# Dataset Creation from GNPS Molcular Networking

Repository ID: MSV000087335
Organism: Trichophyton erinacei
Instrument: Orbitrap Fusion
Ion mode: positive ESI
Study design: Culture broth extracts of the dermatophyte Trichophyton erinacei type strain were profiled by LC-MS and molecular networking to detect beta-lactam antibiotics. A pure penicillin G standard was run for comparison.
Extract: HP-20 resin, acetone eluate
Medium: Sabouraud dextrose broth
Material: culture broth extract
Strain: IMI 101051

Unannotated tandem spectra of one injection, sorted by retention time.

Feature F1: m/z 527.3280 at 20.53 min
247.1360 | 0.01
265.0871 | 0.05
415.2421 | 0.01
455.3401 | 0.05
473.2841 | 0.23
490.0961 | 0.02
491.3161 | 0.79
492.3280 | 0.04
509.2931 | 1.00
510.0351 | 0.05
510.9301 | 0.02

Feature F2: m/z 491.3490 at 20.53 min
211.1501 | 0.05
229.1411 | 0.02
265.2340 | 0.02
291.2670 | 0.02
303.2321 | 0.04
331.2631 | 0.02
349.2471 | 0.04
369.2310 | 0.02
387.2900 | 0.02
405.4380 | 0.02
419.3771 | 0.05
437.3181 | 0.20
454.3881 | 0.02
455.3160 | 0.62
456.5251 | 0.02
472.7570 | 0.04
473.3660 | 1.00
474.2710 | 0.04

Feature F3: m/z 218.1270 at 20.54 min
121.0760 | 0.05
138.0251 | 0.10
144.0141 | 0.12
147.1231 | 0.18
158.9270 | 0.06
161.0631 | 0.08
162.0381 | 0.16
163.0391 | 0.07
164.1331 | 0.09
172.1440 | 1.00
173.0781 | 0.23
175.0431 | 0.13
177.0251 | 0.15
189.1340 | 0.18
190.0491 | 0.66
191.0430 | 0.09
199.1140 | 0.15
200.0431 | 0.20

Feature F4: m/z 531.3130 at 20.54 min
223.2531 | 0.16
331.1861 | 0.14
343.9951 | 0.06
345.3791 | 0.16
347.2381 | 0.20
361.9491 | 0.06
389.2270 | 0.09
400.0710 | 0.07
404.3430 | 0.05
431.3061 | 0.05
445.3490 | 0.07
487.2910 | 0.05
495.2740 | 0.05
501.5760 | 0.10
503.0941 | 0.08
512.6750 | 0.14
513.3760 | 1.00
514.3021 | 0.30

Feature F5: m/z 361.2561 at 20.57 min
151.1101 | 0.21
161.9410 | 0.02
165.0760 | 0.13
166.0780 | 0.13
167.0671 | 0.07
177.1870 | 0.02
180.1090 | 0.02
195.9610 | 0.04
209.0971 | 1.00
210.0801 | 0.31
219.0961 | 0.20
220.1651 | 0.03
249.1840 | 0.05
261.2040 | 0.02
277.1870 | 0.09
278.1631 | 0.47
279.0800 | 0.11
343.0980 | 0.07

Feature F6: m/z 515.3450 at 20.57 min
165.1741 | 0.06
210.0090 | 0.08
223.0590 | 0.04
249.2111 | 0.10
263.2170 | 0.07
278.0310 | 0.07
278.9211 | 0.07
301.2291 | 0.04
345.2750 | 0.12
357.2470 | 0.08
359.1850 | 0.05
361.1911 | 1.00
362.1620 | 0.34
399.2850 | 0.08
427.2720 | 0.05
497.3121 | 0.98
498.3441 | 0.44
499.3230 | 0.06

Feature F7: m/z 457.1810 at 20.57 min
198.1821 | 0.10
199.1151 | 0.01
214.1000 | 0.02
254.1051 | 0.03
322.2341 | 0.02
326.2061 | 0.02
328.1060 | 0.05
371.1820 | 0.09
372.0920 | 0.03
383.1201 | 0.13
384.2610 | 0.02
389.1730 | 0.25
390.1071 | 0.05
401.1631 | 0.29
402.1571 | 0.05
439.1840 | 1.00
440.1620 | 0.20
440.8791 | 0.03

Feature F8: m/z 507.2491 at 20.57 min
198.1771 | 0.30
199.1381 | 0.05
208.1181 | 0.06
254.0891 | 0.09
266.2120 | 0.07
308.2271 | 0.07
310.1441 | 0.17
371.1081 | 0.14
383.1151 | 0.11
438.2381 | 0.07
439.2081 | 1.00
440.2171 | 0.14
451.1870 | 0.74
452.1611 | 0.28
471.2550 | 0.05
479.1470 | 0.05
488.3801 | 0.05
489.2810 | 0.09

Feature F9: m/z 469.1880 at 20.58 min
144.0690 | 0.05
198.0351 | 0.04
210.2100 | 0.12
211.0501 | 0.04
212.2121 | 0.13
308.3260 | 0.04
320.1060 | 0.04
322.2710 | 0.04
338.1201 | 0.05
355.1841 | 0.05
383.1241 | 0.04
399.1511 | 0.07
401.1151 | 0.16
402.1331 | 0.08
413.1330 | 0.25
441.1281 | 0.07
451.2071 | 1.00
452.1630 | 0.39

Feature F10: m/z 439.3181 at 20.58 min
199.2401 | 0.05
201.1351 | 0.06
269.2361 | 0.12
281.2610 | 0.07
297.2251 | 0.11
299.2670 | 0.10
310.2791 | 0.06
311.1421 | 0.07
341.3100 | 0.16
353.2670 | 0.36
354.1981 | 0.06
365.2511 | 0.05
383.1620 | 0.14
384.1411 | 0.11
403.3661 | 0.09
411.2100 | 0.07
421.3550 | 1.00
422.3000 | 0.20

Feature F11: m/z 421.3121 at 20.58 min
197.1070 | 0.10
225.2570 | 0.12
239.2781 | 0.10
249.2211 | 0.09
253.1850 | 0.37
280.2020 | 0.10
281.2021 | 0.31
284.1331 | 0.13
293.2770 | 0.13
297.1971 | 0.23
309.3751 | 0.12
319.1911 | 0.22
325.1550 | 0.10
335.2240 | 0.39
365.3600 | 0.19
392.1091 | 0.10
403.3210 | 1.00
404.3951 | 0.17

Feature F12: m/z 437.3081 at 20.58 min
189.1081 | 0.08
200.9671 | 0.09
215.1810 | 0.10
225.1350 | 0.12
229.2630 | 0.15
237.1990 | 0.12
267.2861 | 0.14
269.9061 | 0.09
279.2321 | 0.11
283.1790 | 0.08
313.1021 | 0.14
351.2001 | 0.12
381.4380 | 0.11
401.1330 | 0.18
402.2261 | 0.13
410.2111 | 0.25
419.2681 | 1.00
420.2600 | 0.42

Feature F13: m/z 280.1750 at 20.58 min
167.0471 | 0.24
168.1061 | 0.04
168.9830 | 0.03
185.0561 | 0.05
195.0631 | 0.58
196.0601 | 0.09
212.1131 | 1.00
213.0491 | 0.26
214.0421 | 0.03
221.0391 | 0.06
222.0221 | 0.01
224.0611 | 0.20
225.0160 | 0.06
235.1201 | 0.01
237.8271 | 0.03
262.1060 | 0.28
263.1441 | 0.11
264.1341 | 0.02

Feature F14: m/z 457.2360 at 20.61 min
198.1391 | 0.10
199.1261 | 0.02
214.1991 | 0.02
254.0771 | 0.03
310.2111 | 0.03
326.0640 | 0.03
328.1620 | 0.07
371.0670 | 0.07
372.0981 | 0.02
383.1301 | 0.12
384.1381 | 0.05
389.1571 | 0.37
390.1350 | 0.08
401.1601 | 0.26
402.1331 | 0.07
439.1910 | 1.00
440.1860 | 0.31
440.9601 | 0.02

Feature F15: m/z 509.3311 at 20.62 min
157.1410 | 0.02
193.1761 | 0.02
198.2041 | 0.01
211.1311 | 0.07
215.1681 | 0.02
265.2010 | 0.02
310.2001 | 0.01
437.2831 | 0.04
439.1580 | 0.02
440.1991 | 0.09
441.1770 | 0.01
452.1351 | 0.06
455.3451 | 0.17
472.0621 | 0.01
473.3491 | 0.45
474.1951 | 0.02
490.4541 | 0.05
491.3490 | 1.00

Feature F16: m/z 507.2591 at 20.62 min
196.0311 | 0.09
198.1430 | 0.26
236.0041 | 0.07
254.1381 | 0.09
310.1131 | 0.19
371.1560 | 0.13
383.1051 | 0.10
437.3491 | 0.08
439.2271 | 1.00
440.2161 | 0.15
451.2440 | 0.75
452.2310 | 0.22
453.3551 | 0.05
471.2851 | 0.12
479.2640 | 0.12
480.2071 | 0.06
489.3281 | 0.30
490.2150 | 0.05

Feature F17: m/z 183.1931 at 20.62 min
70.0030 | 0.05
86.0940 | 0.02
127.1191 | 0.13
128.0740 | 0.01
138.1041 | 0.93
139.0781 | 0.08
155.1110 | 1.00
156.0920 | 0.08

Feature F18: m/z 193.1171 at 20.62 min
69.9771 | 0.39
105.0311 | 0.42
107.0551 | 0.26
123.0720 | 0.06
133.0330 | 0.12
135.1671 | 0.10
137.9761 | 0.09
147.0871 | 0.07
149.0640 | 0.07
150.0571 | 0.11
151.0930 | 0.13
152.0050 | 0.16
164.0901 | 0.19
165.0361 | 0.38
166.0501 | 0.34
174.1101 | 0.07
175.1271 | 1.00
175.8461 | 0.09

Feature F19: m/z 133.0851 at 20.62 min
54.9621 | 0.18
90.9741 | 0.15
103.0250 | 0.01
105.0691 | 1.00
106.0760 | 0.06
115.0651 | 0.12

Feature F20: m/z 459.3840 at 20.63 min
183.0501 | 0.05
193.1290 | 0.02
211.1310 | 0.05
255.1821 | 0.04
271.2791 | 0.04
275.2471 | 0.05
301.2560 | 0.04
337.1831 | 0.03
343.3520 | 0.05
355.2910 | 0.10
356.3151 | 0.03
361.2411 | 0.02
373.3021 | 0.14
405.2700 | 0.03
423.3640 | 0.53
424.3351 | 0.12
441.3101 | 1.00
442.2851 | 0.23

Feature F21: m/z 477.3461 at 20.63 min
211.1761 | 0.01
355.3511 | 0.01
373.3961 | 0.02
405.3080 | 0.01
423.3701 | 0.10
424.3040 | 0.02
441.3791 | 0.18
442.3921 | 0.02
459.3201 | 1.00
460.3640 | 0.11

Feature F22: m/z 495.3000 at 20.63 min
200.0650 | 0.02
373.4081 | 0.02
418.1620 | 0.02
423.3011 | 0.08
436.0771 | 0.01
441.3040 | 0.31
442.1001 | 0.02
450.2180 | 0.02
451.0670 | 0.02
452.3141 | 0.09
458.1880 | 0.02
459.3860 | 1.00
460.1701 | 0.02
467.1951 | 0.04
468.3100 | 0.01
476.6880 | 0.04
477.3780 | 0.78
478.2860 | 0.15

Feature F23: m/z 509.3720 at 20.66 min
211.1521 | 0.05
265.2290 | 0.01
349.2680 | 0.02
397.3160 | 0.01
419.3421 | 0.02
437.3600 | 0.06
455.3130 | 0.22
472.6541 | 0.04
473.3390 | 0.53
474.2771 | 0.03
482.3070 | 0.01
490.2751 | 0.02
491.3251 | 1.00
492.2851 | 0.05

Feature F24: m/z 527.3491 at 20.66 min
265.2350 | 0.01
331.2131 | 0.01
349.4111 | 0.02
415.3100 | 0.01
437.1021 | 0.02
455.2740 | 0.05
473.3370 | 0.20
490.6711 | 0.02
491.3501 | 0.58
492.1320 | 0.02
509.3730 | 1.00
510.5161 | 0.05

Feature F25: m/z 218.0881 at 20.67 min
136.1071 | 0.09
138.0611 | 0.08
144.0990 | 0.18
147.0400 | 0.14
159.0331 | 0.07
161.1321 | 0.13
162.1691 | 0.20
164.1521 | 0.09
172.0571 | 1.00
173.1271 | 0.16
175.0970 | 0.11
176.1230 | 0.07
177.0341 | 0.06
189.0560 | 0.12
190.0861 | 0.76
191.0390 | 0.12
199.1701 | 0.09
200.1091 | 0.33

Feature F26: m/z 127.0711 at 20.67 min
70.0060 | 0.15
71.0501 | 0.08
82.0111 | 0.39
84.0280 | 0.02
86.1190 | 0.02
98.1020 | 0.05
99.0501 | 1.00
100.1171 | 0.03

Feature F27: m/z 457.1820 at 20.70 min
198.1011 | 0.09
199.0651 | 0.02
254.1301 | 0.01
310.1410 | 0.02
311.2081 | 0.01
326.1481 | 0.04
328.1671 | 0.11
369.0410 | 0.01
371.1430 | 0.06
372.0981 | 0.02
383.1711 | 0.13
384.1240 | 0.02
389.1371 | 0.37
390.1871 | 0.07
401.1551 | 0.25
402.1541 | 0.07
439.2290 | 1.00
440.2210 | 0.29

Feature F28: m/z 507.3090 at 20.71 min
196.0760 | 0.07
198.1251 | 0.25
266.0780 | 0.06
310.1781 | 0.18
371.1261 | 0.12
383.0160 | 0.07
437.1411 | 0.09
438.2821 | 0.13
439.2201 | 1.00
440.1771 | 0.34
451.1981 | 0.71
452.1511 | 0.14
453.2831 | 0.18
471.3170 | 0.38
479.1880 | 0.10
480.1380 | 0.11
488.3130 | 0.20
489.2721 | 0.94

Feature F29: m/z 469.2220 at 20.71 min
144.0761 | 0.06
196.0381 | 0.07
199.9891 | 0.06
210.1591 | 0.22
212.1400 | 0.12
256.0181 | 0.06
268.0640 | 0.06
324.0750 | 0.09
326.1620 | 0.10
401.1261 | 0.59
402.1360 | 0.11
413.1261 | 0.30
414.1021 | 0.06
424.2631 | 0.07
441.2601 | 0.12
442.2431 | 0.06
451.1741 | 1.00
452.1920 | 0.54

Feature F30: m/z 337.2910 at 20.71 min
209.1331 | 0.20
211.1011 | 0.02
213.1921 | 0.03
223.2211 | 0.03
225.2261 | 0.05
227.1361 | 0.13
237.2221 | 0.04
239.1301 | 0.03
241.1301 | 0.03
255.1521 | 0.03
279.2331 | 0.03
281.2271 | 0.04
293.2811 | 0.04
295.2061 | 0.07
309.2121 | 0.07
310.1480 | 0.03
319.2381 | 1.00
320.2301 | 0.13

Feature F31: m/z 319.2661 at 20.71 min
195.0690 | 0.05
209.2160 | 1.00
210.1791 | 0.19
211.1281 | 0.05
223.1471 | 0.15
224.0620 | 0.03
225.1701 | 0.03
235.2051 | 0.04
237.1241 | 0.11
238.0950 | 0.03
239.2041 | 0.03
249.1301 | 0.10
250.0801 | 0.07
251.1931 | 0.03
263.1761 | 0.19
264.1490 | 0.05
277.1941 | 0.08
304.2371 | 0.04

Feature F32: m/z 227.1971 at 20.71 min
119.1281 | 0.17
131.1451 | 0.14
133.1251 | 0.23
143.0340 | 0.12
145.1691 | 0.47
157.0701 | 0.42
159.1071 | 0.21
169.0461 | 0.10
171.1171 | 0.64
172.1321 | 0.10
183.0871 | 0.36
184.1571 | 0.10
185.1581 | 1.00
186.1531 | 0.16
199.1741 | 0.99
200.1480 | 0.12
209.1001 | 0.86
210.0711 | 0.17

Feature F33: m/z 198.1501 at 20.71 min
70.0331 | 0.40
81.0430 | 0.24
107.0200 | 0.21
108.0531 | 0.21
110.0980 | 0.23
111.0911 | 0.20
124.0640 | 0.22
126.0901 | 0.30
129.0721 | 0.43
134.0911 | 0.17
137.0621 | 0.20
150.1571 | 0.29
154.0371 | 1.00
154.9390 | 0.22
169.1430 | 0.25
170.0801 | 0.24
171.0731 | 0.25
180.0971 | 0.35

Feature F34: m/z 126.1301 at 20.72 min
56.9530 | 0.03
67.9800 | 0.04
70.0111 | 1.00
83.9920 | 0.02
86.0390 | 0.02
106.0070 | 0.02
108.0210 | 0.14

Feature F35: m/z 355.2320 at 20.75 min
145.0731 | 0.11
159.1061 | 0.14
185.1271 | 0.13
199.1651 | 0.21
201.1081 | 0.08
209.1461 | 0.20
213.1961 | 0.31
215.1831 | 0.11
227.1701 | 0.47
241.2061 | 0.27
245.1531 | 0.31
247.1831 | 0.09
255.2201 | 0.17
259.1891 | 0.11
273.2281 | 0.20
295.1981 | 0.10
319.2480 | 0.67
337.2850 | 1.00

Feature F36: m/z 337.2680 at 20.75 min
187.1980 | 0.01
209.1561 | 0.25
210.1220 | 0.02
223.1691 | 0.02
227.1531 | 0.12
227.9891 | 0.01
237.0931 | 0.02
255.2311 | 0.01
291.1790 | 0.01
293.2501 | 0.01
295.2411 | 0.01
309.1161 | 0.02
319.2111 | 1.00
320.1990 | 0.08

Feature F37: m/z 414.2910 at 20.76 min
158.0971 | 0.09
175.1421 | 0.05
177.0750 | 0.04
189.0871 | 0.07
201.1790 | 0.04
215.1361 | 0.04
224.1661 | 0.04
238.1611 | 0.09
243.2460 | 0.04
252.1120 | 0.06
264.0540 | 0.04
321.2271 | 0.38
338.1381 | 0.04
339.2440 | 1.00
385.2950 | 0.07
386.0491 | 0.04
395.2431 | 0.18
396.2090 | 0.20

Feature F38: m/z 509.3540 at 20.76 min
193.1880 | 0.01
211.1841 | 0.09
265.1431 | 0.01
349.2310 | 0.01
437.3511 | 0.03
455.2981 | 0.12
472.5331 | 0.02
473.3690 | 0.45
490.3831 | 0.04
491.4070 | 1.00

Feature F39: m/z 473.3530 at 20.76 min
163.0981 | 0.04
193.1391 | 0.04
211.1081 | 0.06
221.1661 | 0.04
247.0321 | 0.03
249.1770 | 0.03
265.1390 | 0.03
303.1831 | 0.06
339.2601 | 0.03
369.4380 | 0.04
387.2751 | 0.19
388.1941 | 0.07
419.3930 | 0.06
437.2961 | 0.31
438.2421 | 0.09
454.5391 | 0.03
455.3340 | 1.00
456.3730 | 0.29

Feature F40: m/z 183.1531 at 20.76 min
69.9941 | 0.06
110.1210 | 0.01
126.1281 | 0.01
127.1151 | 0.14
138.1551 | 1.00
155.1511 | 1.00
156.1191 | 0.08

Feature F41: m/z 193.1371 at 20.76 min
70.0721 | 0.35
82.9420 | 0.04
87.0840 | 0.04
105.1461 | 0.26
107.1351 | 0.24
133.1370 | 0.09
138.0851 | 0.05
147.0611 | 0.04
150.1331 | 0.06
151.0851 | 0.14
152.0151 | 0.14
164.1171 | 0.13
165.1171 | 0.28
166.1350 | 0.41
175.1071 | 1.00
175.9870 | 0.07
178.9771 | 0.05
188.8651 | 0.09

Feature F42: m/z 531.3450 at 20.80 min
223.2110 | 0.06
277.1770 | 0.06
279.2271 | 0.06
301.1730 | 0.06
319.0191 | 0.11
359.0321 | 0.24
360.4180 | 0.07
371.2640 | 0.21
415.2400 | 0.08
427.3880 | 0.09
447.3231 | 0.16
459.2071 | 0.15
485.0810 | 0.06
487.3481 | 0.09
488.1820 | 0.06
512.2090 | 0.21
513.3461 | 1.00
514.3021 | 0.32

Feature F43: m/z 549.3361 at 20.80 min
191.0800 | 0.02
192.1270 | 0.02
248.9671 | 0.10
319.0170 | 0.02
359.3490 | 0.02
391.3780 | 0.03
420.3460 | 0.01
447.1001 | 0.02
452.0890 | 0.03
461.4020 | 0.02
494.1640 | 0.02
513.3910 | 0.03
514.1720 | 0.06
531.2920 | 1.00
532.2501 | 0.61
533.2430 | 0.06
549.3441 | 0.85

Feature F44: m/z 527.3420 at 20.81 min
211.1960 | 0.01
349.2841 | 0.01
405.2591 | 0.01
437.3241 | 0.02
455.2891 | 0.06
473.3750 | 0.25
490.5431 | 0.03
491.3310 | 1.00
492.4340 | 0.02
508.3371 | 0.03
509.3790 | 0.65

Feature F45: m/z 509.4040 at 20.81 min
211.1181 | 0.04
315.1771 | 0.01
367.1070 | 0.02
397.1761 | 0.03
405.0431 | 0.03
419.2050 | 0.02
437.4240 | 0.02
438.3990 | 0.02
455.2580 | 0.16
455.9880 | 0.03
473.3481 | 0.51
474.4521 | 0.01
488.9100 | 0.01
491.3711 | 1.00
492.2991 | 0.07

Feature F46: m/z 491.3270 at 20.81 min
206.1360 | 0.02
211.2711 | 0.07
295.2041 | 0.02
303.1840 | 0.07
354.9560 | 0.02
374.4160 | 0.02
387.2531 | 0.05
402.1840 | 0.02
405.2921 | 0.09
419.1540 | 0.02
432.1591 | 0.02
437.3121 | 0.11
445.6500 | 0.02
455.3481 | 0.44
460.0680 | 0.02
472.2851 | 0.05
473.3371 | 1.00
474.4550 | 0.04

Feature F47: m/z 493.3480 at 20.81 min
193.1911 | 0.02
211.0910 | 0.02
311.1271 | 0.01
340.2891 | 0.01
353.2120 | 0.01
371.1721 | 0.02
406.2350 | 0.03
420.2740 | 0.02
421.3210 | 0.04
438.3210 | 0.05
439.3670 | 0.17
456.3401 | 0.17
457.3850 | 0.37
465.3860 | 0.02
473.4541 | 0.04
474.3091 | 0.76
475.3461 | 1.00
476.2721 | 0.04

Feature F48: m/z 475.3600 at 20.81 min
155.1200 | 0.03
193.1940 | 0.02
211.2281 | 0.03
287.0920 | 0.03
304.2841 | 0.03
353.2050 | 0.04
371.2300 | 0.07
380.1721 | 0.02
388.3751 | 0.03
389.3470 | 0.03
421.2621 | 0.10
422.3031 | 0.07
438.3541 | 0.06
439.3651 | 0.52
440.3040 | 0.09
456.3951 | 0.26
457.3721 | 1.00
458.3750 | 0.14

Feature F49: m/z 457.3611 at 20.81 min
155.1320 | 0.03
158.9340 | 0.03
211.1840 | 0.02
269.2310 | 0.06
287.2440 | 0.06
315.2280 | 0.03
329.3140 | 0.03
335.3641 | 0.03
349.7061 | 0.03
353.2811 | 0.10
359.2371 | 0.04
371.2251 | 0.23
372.2601 | 0.03
421.3260 | 0.20
422.3071 | 0.04
438.2670 | 0.08
439.3830 | 1.00
440.4241 | 0.13

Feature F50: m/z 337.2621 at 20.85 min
197.1231 | 0.04
209.0891 | 0.24
213.0860 | 0.04
223.1150 | 0.03
225.1930 | 0.04
227.1471 | 0.18
231.0141 | 0.03
254.9861 | 0.04
263.1960 | 0.03
267.3031 | 0.04
277.1801 | 0.05
281.1651 | 0.06
293.1541 | 0.07
295.1170 | 0.05
309.1660 | 0.10
310.0401 | 0.05
319.1891 | 1.00
320.2321 | 0.16

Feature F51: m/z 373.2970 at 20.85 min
319.2770 | 0.04
337.2730 | 0.11
338.1111 | 0.01
355.2541 | 1.00
356.2210 | 0.12

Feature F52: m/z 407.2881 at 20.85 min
163.0311 | 0.14
185.1110 | 0.16
201.2301 | 0.39
226.2000 | 0.19
239.2061 | 0.24
267.1790 | 0.15
281.2050 | 0.17
282.1690 | 0.45
283.1431 | 0.28
285.1340 | 0.15
322.1980 | 0.13
351.1510 | 0.16
362.0280 | 0.13
365.1950 | 0.15
378.2111 | 0.14
380.1160 | 0.18
389.2540 | 1.00
390.2841 | 0.22

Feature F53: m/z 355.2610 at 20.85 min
145.1251 | 0.21
159.1740 | 0.26
173.1961 | 0.12
187.1890 | 0.14
199.1051 | 0.39
201.1690 | 0.13
209.1930 | 0.24
213.2351 | 0.51
215.1700 | 0.14
227.1981 | 0.61
241.1411 | 0.36
245.1651 | 0.45
255.2061 | 0.24
259.1530 | 0.17
273.2041 | 0.32
299.1551 | 0.12
319.3381 | 0.73
337.2340 | 1.00

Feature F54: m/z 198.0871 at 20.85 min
70.1041 | 0.33
80.9991 | 0.25
83.0171 | 0.26
107.1181 | 0.29
111.0821 | 0.36
119.0191 | 0.24
124.0590 | 0.26
126.0480 | 0.32
129.0571 | 0.65
134.1210 | 0.20
136.0380 | 0.28
149.9940 | 0.27
152.1021 | 0.29
154.0441 | 1.00
155.0541 | 0.22
169.1041 | 0.55
170.0550 | 0.26
180.1511 | 0.54

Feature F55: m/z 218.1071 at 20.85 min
133.1050 | 0.07
136.1111 | 0.10
144.0021 | 0.11
147.0731 | 0.09
161.0701 | 0.12
162.1721 | 0.19
163.9601 | 0.10
172.1021 | 1.00
173.0430 | 0.16
175.0311 | 0.07
176.1041 | 0.07
177.0861 | 0.12
189.0631 | 0.10
190.0211 | 0.56
191.1061 | 0.17
199.1081 | 0.09
200.1001 | 0.17
201.0551 | 0.08

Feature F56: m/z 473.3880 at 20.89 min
163.1031 | 0.06
175.0911 | 0.03
187.1480 | 0.03
211.1890 | 0.07
247.1800 | 0.05
285.1931 | 0.07
303.2811 | 0.03
339.2870 | 0.04
357.2890 | 0.04
369.1610 | 0.04
387.2610 | 0.21
388.2111 | 0.11
419.1910 | 0.06
420.2321 | 0.03
437.3690 | 0.16
438.2551 | 0.11
455.2881 | 1.00
456.3161 | 0.27

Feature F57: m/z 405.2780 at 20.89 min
195.1061 | 0.36
225.1401 | 0.37
237.0400 | 0.28
239.1451 | 0.29
280.2021 | 0.35
281.1850 | 0.72
282.1021 | 0.38
295.1201 | 0.35
307.1750 | 0.32
321.2310 | 0.56
335.3940 | 0.36
349.1820 | 0.46
361.1581 | 0.31
363.2850 | 0.32
376.8641 | 0.31
378.2081 | 0.27
387.3260 | 1.00
388.2681 | 0.50

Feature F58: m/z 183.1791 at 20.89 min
69.9891 | 0.05
126.0821 | 0.01
127.1011 | 0.16
138.1621 | 0.85
139.1851 | 0.06
155.1560 | 1.00
156.0851 | 0.07

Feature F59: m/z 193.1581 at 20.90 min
69.9790 | 0.31
81.0471 | 0.06
98.1220 | 0.04
105.1391 | 0.38
107.0981 | 0.21
111.0641 | 0.05
119.0960 | 0.08
133.0971 | 0.12
135.0831 | 0.05
137.0921 | 0.05
138.0791 | 0.09
147.1520 | 0.06
151.0390 | 0.08
152.1101 | 0.09
164.1151 | 0.08
165.0951 | 0.19
166.1451 | 0.21
175.1811 | 1.00

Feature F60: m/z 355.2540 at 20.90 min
145.0920 | 0.11
159.0621 | 0.16
185.1031 | 0.10
199.1971 | 0.17
209.1711 | 0.14
213.1611 | 0.30
227.1691 | 0.51
241.1780 | 0.26
245.1380 | 0.30
255.2250 | 0.14
259.1281 | 0.11
273.1861 | 0.15
295.2931 | 0.13
319.2201 | 0.66
320.2271 | 0.12
327.1810 | 0.11
337.2341 | 1.00
338.2411 | 0.24

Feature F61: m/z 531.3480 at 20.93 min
223.8580 | 0.07
277.1300 | 0.10
301.0440 | 0.07
319.1441 | 0.08
359.3040 | 0.14
363.1190 | 0.09
389.1600 | 0.13
415.3311 | 0.09
417.3941 | 0.15
424.4290 | 0.06
473.2661 | 0.08
486.3781 | 0.12
495.1421 | 0.24
503.0760 | 0.06
512.3411 | 0.26
513.3810 | 1.00
514.3721 | 0.31
517.5090 | 0.07

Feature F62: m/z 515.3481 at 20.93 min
209.1470 | 0.04
217.1650 | 0.06
275.0520 | 0.09
289.1120 | 0.24
290.0431 | 0.07
328.9061 | 0.08
331.2800 | 0.07
399.1210 | 0.06
401.3040 | 0.05
413.3300 | 0.07
427.3881 | 0.06
457.3140 | 0.15
469.9880 | 0.06
482.8770 | 0.08
487.2040 | 0.04
496.2280 | 0.09
497.3370 | 1.00
498.3930 | 0.45

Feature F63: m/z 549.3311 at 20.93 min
363.0120 | 0.04
418.1460 | 0.04
475.1260 | 0.06
478.1790 | 0.07
531.2480 | 0.83
532.4221 | 1.00
547.1920 | 0.07

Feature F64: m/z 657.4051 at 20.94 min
233.1151 | 1.00
291.1940 | 0.66
349.2241 | 0.34
367.2790 | 0.42
407.2200 | 0.32
425.3091 | 0.36
459.2281 | 0.15
465.3221 | 0.25
483.2710 | 0.29
523.4601 | 0.13
530.2501 | 0.14
541.2170 | 0.21
599.3771 | 0.39
612.3260 | 0.16
613.2781 | 0.14
638.1551 | 0.16
639.2111 | 0.34
649.4100 | 0.12

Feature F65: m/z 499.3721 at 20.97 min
194.0850 | 0.08
240.0100 | 0.04
258.9720 | 0.03
260.0020 | 0.07
345.2990 | 0.03
358.3591 | 0.03
401.2120 | 0.03
421.2841 | 0.03
433.7940 | 0.03
454.3181 | 0.17
455.2010 | 0.17
469.4550 | 0.03
471.0181 | 0.04
480.2641 | 0.23
481.3061 | 1.00
482.3191 | 0.50
483.9621 | 0.10
497.1740 | 0.03

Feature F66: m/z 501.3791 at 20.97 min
192.0540 | 0.07
194.1260 | 0.06
218.9420 | 0.04
223.2191 | 0.12
236.1430 | 0.07
330.2550 | 0.08
381.3571 | 0.06
385.2961 | 0.05
394.2730 | 0.06
401.2480 | 0.10
428.3250 | 0.07
434.1790 | 0.05
445.1880 | 0.04
465.2110 | 0.07
466.3990 | 0.05
482.3151 | 1.00
483.4351 | 0.44
492.3140 | 0.06

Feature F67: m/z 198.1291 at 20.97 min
70.0031 | 0.55
81.0451 | 0.18
82.9821 | 0.31
108.0111 | 0.20
111.1020 | 0.39
118.1100 | 0.20
124.1290 | 0.37
126.0121 | 0.31
129.0561 | 0.71
137.1180 | 0.18
152.0370 | 0.17
154.0371 | 1.00
155.0211 | 0.20
168.0310 | 0.37
169.1881 | 0.29
170.0811 | 0.32
171.1671 | 0.20
180.0841 | 0.71

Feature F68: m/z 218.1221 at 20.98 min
136.0260 | 0.07
138.0140 | 0.07
144.0801 | 0.10
145.0591 | 0.07
147.0360 | 0.10
161.1051 | 0.09
162.0280 | 0.18
164.0650 | 0.06
172.0271 | 1.00
173.1450 | 0.12
175.0141 | 0.06
176.9871 | 0.07
189.1871 | 0.12
190.0791 | 0.56
191.0851 | 0.17
199.0851 | 0.08
200.0871 | 0.21
201.0571 | 0.10

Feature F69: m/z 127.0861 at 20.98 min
70.0681 | 0.13
71.0080 | 0.05
82.0851 | 0.40
86.1080 | 0.04
97.9610 | 0.06
99.0691 | 1.00
99.9971 | 0.02
109.0511 | 0.02

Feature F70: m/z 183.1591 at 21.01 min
70.0651 | 0.08
86.0330 | 0.03
110.1370 | 0.01
127.1091 | 0.12
138.1210 | 1.00
139.0971 | 0.10
155.1201 | 0.97
156.0700 | 0.12
167.1921 | 0.01

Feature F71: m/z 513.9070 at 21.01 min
175.0831 | 0.16
206.1130 | 0.07
233.2171 | 0.13
235.1220 | 0.09
251.1331 | 0.09
265.1861 | 0.07
272.6960 | 0.15
286.7020 | 0.09
291.1741 | 0.05
353.1350 | 0.11
355.2251 | 0.05
411.2540 | 0.16
417.7381 | 0.12
455.8340 | 0.05
469.0380 | 0.05
484.7050 | 0.12
504.5851 | 0.24
505.3801 | 1.00

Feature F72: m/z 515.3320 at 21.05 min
194.9050 | 0.03
209.1120 | 0.07
217.2321 | 0.04
247.2190 | 0.04
303.0270 | 0.04
325.3320 | 0.06
328.2870 | 0.03
345.1450 | 0.05
428.2370 | 0.04
434.0261 | 0.04
438.4420 | 0.03
442.3520 | 0.07
458.3030 | 0.06
479.1360 | 0.06
495.1340 | 0.07
496.5280 | 0.04
497.3010 | 1.00
498.2330 | 0.47

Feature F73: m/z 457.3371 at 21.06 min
154.9910 | 0.04
183.2141 | 0.03
199.1101 | 0.02
211.1371 | 0.05
269.2581 | 0.04
273.2001 | 0.02
285.3371 | 0.03
287.2580 | 0.05
299.2371 | 0.04
317.3161 | 0.03
353.3430 | 0.06
369.3291 | 0.04
371.3021 | 0.29
372.2041 | 0.04
403.2671 | 0.04
421.2811 | 0.24
439.3251 | 1.00
440.3130 | 0.16

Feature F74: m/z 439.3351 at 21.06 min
155.1791 | 0.06
183.0680 | 0.08
201.1401 | 0.05
211.1421 | 0.06
253.2780 | 0.07
267.2671 | 0.08
269.2560 | 0.15
271.2240 | 0.06
297.3130 | 0.09
299.2451 | 0.09
335.2150 | 0.05
341.3461 | 0.10
353.2610 | 0.47
354.2920 | 0.13
397.1220 | 0.07
403.4111 | 0.17
421.4151 | 1.00
422.3870 | 0.12
